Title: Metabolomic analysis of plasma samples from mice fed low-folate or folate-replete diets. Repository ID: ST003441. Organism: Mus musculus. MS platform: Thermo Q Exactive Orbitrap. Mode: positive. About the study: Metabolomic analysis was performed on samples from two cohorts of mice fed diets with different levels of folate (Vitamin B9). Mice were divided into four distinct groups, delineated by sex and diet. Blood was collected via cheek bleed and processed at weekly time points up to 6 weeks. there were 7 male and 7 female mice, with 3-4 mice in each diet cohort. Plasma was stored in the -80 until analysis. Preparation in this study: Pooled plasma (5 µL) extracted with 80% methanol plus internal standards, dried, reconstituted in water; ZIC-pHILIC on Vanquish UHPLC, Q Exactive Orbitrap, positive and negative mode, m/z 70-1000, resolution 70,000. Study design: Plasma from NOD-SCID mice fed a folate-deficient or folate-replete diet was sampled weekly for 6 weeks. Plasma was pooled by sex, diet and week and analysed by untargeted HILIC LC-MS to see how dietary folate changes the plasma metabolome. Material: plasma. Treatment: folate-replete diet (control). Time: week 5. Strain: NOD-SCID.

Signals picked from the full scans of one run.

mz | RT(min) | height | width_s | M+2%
615.528 | 6.99 | 1.6e5 | 25 | -
245.077 | 6.99 | 1.4e5 | 13 | -
212.116 | 6.99 | 1.2e5 | 20 | -
163.075 | 6.99 | 1.1e5 | 18 | -
123.092 | 6.99 | 1.0e5 | 9 | -
212.016 | 7.01 | 2.4e5 | 6 | -
212.078 | 7.01 | 1.7e5 | 20 | -
835.117 | 7.01 | 1.5e5 | 7 | -
188.103 | 7.01 | 1.4e5 | 13 | -
331.002 | 7.01 | 1.1e5 | 24 | -
120.066 | 7.01 | 9.7e4 | 13 | -
173.117 | 7.01 | 8.2e4 | 13 | -
217.155 | 7.03 | 4.8e5 | 14 | -
774.152 | 7.03 | 1.2e5 | 24 | -
96.744 | 7.03 | 7.3e4 | 10 | -
208.108 | 7.03 | 7.2e4 | 15 | -
87.175 | 7.03 | 6.9e4 | 14 | -
870.273 | 7.05 | 3.8e5 | 38 | -
166.072 | 7.05 | 3.2e5 | 13 | -
212.176 | 7.05 | 2.9e5 | 62 | -
439.211 | 7.05 | 9.8e4 | 14 | -
341.174 | 7.05 | 9.1e4 | 7 | -
161.096 | 7.05 | 9.1e4 | 13 | -
97.014 | 7.05 | 8.3e4 | 18 | -
129.102 | 7.07 | 3.9e5 | 12 | -
184.108 | 7.07 | 1.3e5 | 14 | -
126.055 | 7.07 | 1.0e5 | 18 | -
304.899 | 7.07 | 9.7e4 | 13 | -
297.160 | 7.07 | 7.7e4 | 8 | -
871.562 | 7.09 | 2.2e5 | 26 | -
118.081 | 7.09 | 2.0e5 | 4 | -
844.980 | 7.09 | 1.4e5 | 10 | -
151.097 | 7.09 | 1.2e5 | 14 | -
420.332 | 7.09 | 1.0e5 | 12 | -
237.196 | 7.09 | 8.8e4 | 18 | -
84.081 | 7.11 | 3.1e5 | 14 | -
262.091 | 7.11 | 2.8e5 | 15 | -
985.811 | 7.11 | 2.0e5 | 17 | -
84.508 | 7.11 | 1.6e5 | 8 | -
894.004 | 7.11 | 1.4e5 | 6 | -
